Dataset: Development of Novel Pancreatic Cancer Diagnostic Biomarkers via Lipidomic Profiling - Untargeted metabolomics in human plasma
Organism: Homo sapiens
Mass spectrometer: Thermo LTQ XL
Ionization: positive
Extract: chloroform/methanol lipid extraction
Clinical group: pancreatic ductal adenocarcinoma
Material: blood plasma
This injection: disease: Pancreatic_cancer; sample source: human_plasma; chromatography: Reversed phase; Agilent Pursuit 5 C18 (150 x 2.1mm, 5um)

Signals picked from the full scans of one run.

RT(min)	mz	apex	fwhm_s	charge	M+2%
15.24	369.350	9.2e5	53	-	-
15.54	666.616	3.6e5	68	-	-
15.57	671.571	4.4e5	73	-	-
15.62	282.174	2.1e5	19	-	-
15.62	309.202	2.0e5	6	-	-
15.85	90.976	2.8e5	92	-	-
15.85	353.264	2.2e5	14	-	-
16.02	157.061	2.9e5	114	-	-
16.02	282.174	2.0e5	6	-	-
16.05	391.282	2.0e5	3	-	-
16.11	282.174	2.3e5	10	-	-
16.54	391.282	1.7e5	6	-	-
16.68	391.282	1.6e5	5	-	-
16.71	282.174	1.8e5	21	-	-
16.84	260.192	2.9e5	146	-	-
16.84	282.174	2.1e5	7	-	-
17.09	561.555	2.8e5	11	-	-
17.10	209.051	8.7e5	492	-	-
17.10	522.595	3.6e5	41	-	-
17.25	438.501	4.3e5	23	-	-
17.31	195.035	5.9e5	19	-	-
17.55	90.976	2.7e6	16	-	-
17.56	226.950	4.2e6	16	-	-
17.56	158.963	3.2e6	16	-	-
17.56	362.924	6.6e5	17	-	-
17.56	171.098	3.7e5	301	-	-
17.57	83.046	3.4e6	17	-	-
17.58	294.937	8.7e5	15	-	-
17.63	157.083	1.2e6	33	-	-
17.69	220.933	4.9e5	4	-	-
17.69	288.921	3.7e5	3	-	-
17.73	121.121	2.5e7	22	-	-
17.74	152.946	6.4e5	5	-	-
17.78	274.974	1.5e6	6	-	-
17.78	163.027	7.4e5	3	-	-
17.79	205.074	1.6e7	7	1	-
17.79	145.016	1.4e7	7	-	-
17.79	189.096	8.6e6	7	1	13
17.79	191.022	2.7e6	7	-	-
17.80	129.039	2.1e6	6	-	-
17.80	177.042	1.6e6	6	-	-
17.80	161.065	1.8e6	6	-	-
17.80	84.959	7.0e5	2	-	-
17.88	152.946	4.9e5	31	-	-
17.95	121.121	2.8e7	14	-	-
18.43	121.121	3.1e7	15	-	-
18.79	152.946	3.5e5	10	-	-
18.80	103.111	1.7e7	140	-	-
19.09	152.946	3.1e5	3	-	-
19.29	121.121	3.5e7	33	-	-
19.39	152.946	3.0e5	5	-	-
19.53	152.946	3.0e5	9	-	-
19.90	152.946	3.3e5	9	-	-
